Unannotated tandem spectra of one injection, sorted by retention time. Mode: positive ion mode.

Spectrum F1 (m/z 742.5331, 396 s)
++++ 60-100% | 117.086 175.132
+++ 25-60% | 108.084 115.077 137.107 157.118 233.173
++ 5-25% | 99.075 101.092 166.130 176.136 195.158 204.154 231.167

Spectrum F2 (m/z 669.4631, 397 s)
++++ 60-100% | 669.466
++ 5-25% | 117.088 173.149 667.487 667.549
+ 0-5% | 166.126 175.137 191.181 272.197 337.107 423.358 665.463 666.548 666.989

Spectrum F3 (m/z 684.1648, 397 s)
++++ 60-100% | 108.084 117.088 175.133 366.138
+++ 25-60% | 137.104 157.121 233.178 337.108 338.105 365.140
++ 5-25% | 99.078 115.074 680.550 682.659

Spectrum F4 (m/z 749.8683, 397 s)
++++ 60-100% | 175.131
+++ 25-60% | 87.040 99.076 101.092 108.080 115.072 117.089 137.106 157.122 195.142 196.137 204.154 233.178 273.184

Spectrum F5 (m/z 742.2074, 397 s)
++++ 60-100% | 108.082 115.072 117.087 175.131 233.173
+++ 25-60% | 137.103 166.127
++ 5-25% | 87.040 99.076 116.075 157.122 195.147 204.155 349.261

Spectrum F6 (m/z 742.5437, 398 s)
++++ 60-100% | 117.088 175.131 233.174
+++ 25-60% | 99.078 108.083 166.128 291.216
++ 5-25% | 87.039 101.092 115.073 137.104 157.120 204.154 349.261

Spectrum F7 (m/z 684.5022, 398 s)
++++ 60-100% | 117.087 175.132 366.140
+++ 25-60% | 108.084 137.105 233.175 291.217 365.135 367.145
++ 5-25% | 157.119 159.135 166.126 176.139 337.106

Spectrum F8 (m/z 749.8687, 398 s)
++++ 60-100% | 117.088
+++ 25-60% | 108.083 137.104 157.113 166.126 175.133 186.124 215.146 224.168 233.176 283.268 291.217 302.215 737.498

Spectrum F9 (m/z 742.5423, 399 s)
++++ 60-100% | 117.089 175.131 233.176
+++ 25-60% | 108.084 115.074 137.103 204.158
++ 5-25% | 99.079 101.092 159.135 215.165 231.160 291.218 739.564

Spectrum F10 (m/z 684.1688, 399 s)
++++ 60-100% | 117.088 175.133
+++ 25-60% | 99.077 108.083 137.104 166.128 204.153 233.175 338.110 366.137
++ 5-25% | 101.094 115.075 291.218 365.145

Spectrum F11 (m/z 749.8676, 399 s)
++++ 60-100% | 108.080 117.088 175.130
+++ 25-60% | 137.104 157.118 233.172 283.263 291.215 349.269 389.247
++ 5-25% | 87.039 244.166 255.230 273.192

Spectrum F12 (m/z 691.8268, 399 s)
++++ 60-100% | 108.082 117.087 175.133
+++ 25-60% | 99.079 115.072 137.104 186.121 195.153 215.160 244.167 273.193 291.213 389.250
++ 5-25% | 337.239

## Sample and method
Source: Homo sapiens
Instrument: maXis
Run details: material: skin; clinical group: healthy
Title: DrugMetabolism
Keywords: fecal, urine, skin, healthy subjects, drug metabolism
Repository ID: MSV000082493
